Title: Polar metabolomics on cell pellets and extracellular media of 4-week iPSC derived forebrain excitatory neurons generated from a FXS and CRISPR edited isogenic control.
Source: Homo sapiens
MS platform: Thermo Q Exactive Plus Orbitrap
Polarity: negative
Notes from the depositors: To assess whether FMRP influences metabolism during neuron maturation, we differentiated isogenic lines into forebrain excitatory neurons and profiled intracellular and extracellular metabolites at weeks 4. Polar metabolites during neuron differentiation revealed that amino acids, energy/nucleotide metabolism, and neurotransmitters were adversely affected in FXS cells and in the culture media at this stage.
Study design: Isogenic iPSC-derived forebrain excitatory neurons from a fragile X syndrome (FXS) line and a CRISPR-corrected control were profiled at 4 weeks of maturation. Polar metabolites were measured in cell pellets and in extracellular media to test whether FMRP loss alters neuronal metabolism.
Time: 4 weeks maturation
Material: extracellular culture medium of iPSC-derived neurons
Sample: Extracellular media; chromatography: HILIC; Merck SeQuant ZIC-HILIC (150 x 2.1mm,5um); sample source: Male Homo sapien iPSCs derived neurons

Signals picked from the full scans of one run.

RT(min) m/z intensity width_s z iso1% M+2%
1.73 107.035 1.5e7 7 - - -
1.73 109.039 8.2e6 36 - - -
1.73 132.056 7.7e6 45 1 8 3
1.73 145.051 7.0e6 43 1 8 -
1.73 91.029 5.8e6 46 - - -
1.73 131.035 4.3e6 43 1 6 22
1.73 120.056 3.9e6 45 1 6 5
1.73 171.067 3.3e6 43 1 10 3
1.73 130.040 3.3e6 43 1 8 8
1.73 118.040 3.2e6 45 - - -
1.73 148.051 3.1e6 45 - - -
1.73 134.035 3.1e6 33 - - -
1.73 105.045 3.0e6 33 - - -
1.73 157.051 3.0e6 45 1 9 -
1.73 121.051 2.7e6 45 1 7 -
1.73 133.051 2.7e6 43 1 8 -
1.73 136.051 2.7e6 48 - - -
1.73 122.035 2.3e6 38 - - -
1.73 159.067 2.3e6 43 1 9 -
1.73 186.078 2.1e6 43 - - -
1.73 163.062 2.1e6 45 - - -
1.73 147.067 2.0e6 43 - - -
1.73 93.008 1.6e6 43 - - -
1.73 175.062 1.6e6 43 1 9 -
1.73 90.008 1.6e6 43 - - -
1.73 162.066 1.5e6 45 1 11 -
1.73 172.062 1.5e6 43 1 7 -
1.73 144.056 1.4e6 45 1 11 38
1.73 146.071 1.3e6 36 - - -
1.73 198.078 1.3e6 43 1 11 -
1.73 189.078 1.3e6 43 - - -
1.73 121.040 1.3e6 49 - - -
1.73 177.077 1.2e6 45 1 6 -
1.73 149.046 1.2e6 45 - - -
1.73 173.082 1.1e6 45 - - -
1.73 187.062 1.1e6 43 - - -
1.73 202.073 1.1e6 35 - - -
1.73 173.046 1.1e6 43 - - -
1.73 146.035 1.1e6 43 - - -
1.73 213.089 9.4e5 43 - - -
1.73 161.046 9.4e5 43 - - -
1.90 134.035 3.0e6 12 1 7 -
1.90 123.055 2.5e6 49 - - -
1.90 125.035 1.0e6 48 - - -
1.90 265.148 4.7e6 9 1 12 5
1.92 109.039 8.7e6 9 1 6 -
1.92 92.024 3.6e6 43 1 5 14
1.92 82.028 3.1e6 48 - - -
1.92 122.035 2.6e6 7 - - -
1.92 82.040 2.4e6 46 - - -
1.92 81.044 2.3e6 13 1 3 -
1.92 124.050 2.1e6 22 1 6 6
1.92 99.019 2.0e6 35 - - -
1.92 110.035 1.8e6 45 - - -
1.92 95.024 1.7e6 43 - - -
1.92 86.023 1.5e6 10 - - -
1.92 111.055 1.4e6 45 - - -
1.92 98.023 1.4e6 53 - - -
1.92 108.019 1.3e6 48 - - -
1.92 138.066 1.2e6 48 - - -
1.92 108.055 1.1e6 45 - - -
1.92 97.039 9.5e5 46 - - -
1.95 165.040 1.2e6 13 - - -
1.97 447.135 1.1e6 8 1 22 -
2.00 227.201 9.2e5 11 1 18 -
2.04 106.040 2.3e7 4 - - -
2.09 78.957 9.4e5 6 - - -
2.09 468.065 9.3e5 6 - - -
2.11 937.267 2.3e7 8 1 41 12
2.11 233.561 9.8e5 9 2 25 -
2.12 468.129 5.8e8 9 1 21 3
2.12 499.110 9.7e5 6 - - -
2.14 134.046 5.6e6 10 1 4 -
2.14 117.033 1.5e6 8 - - -
2.14 174.980 1.3e6 7 - - -
2.14 104.143 1.0e6 8 - - -
2.16 91.029 3.0e6 21 - - -
2.18 83.024 5.3e6 77 - - -
2.18 157.122 2.0e6 13 1 8 -
2.18 105.045 1.7e6 27 1 8 -
2.26 143.107 2.2e7 9 - - -
2.30 234.113 1.3e6 7 1 15 -
2.30 87.044 1.1e6 11 - - -
2.30 123.055 9.9e5 6 - - -
2.38 307.134 2.5e6 7 1 12 4
2.42 398.087 4.3e7 7 1 15 2
2.42 797.183 1.1e6 6 1 38 -
2.49 129.055 1.0e8 9 1 7 1
2.49 91.029 2.9e6 20 - - -
2.49 130.040 1.5e6 14 - - -
2.49 242.566 1.5e6 7 2 17 -
2.49 115.075 1.2e6 10 1 10 -
2.50 486.140 3.1e6 6 1 19 4
2.54 118.903 2.2e6 13 - - -
2.54 135.044 1.5e6 20 - - -
2.57 107.035 7.6e6 34 - - -
2.57 116.906 2.2e6 13 - - -
2.59 114.055 1.4e6 295 - - -
2.64 94.979 1.7e6 14 - - -
2.67 468.129 3.5e6 3 1 20 3
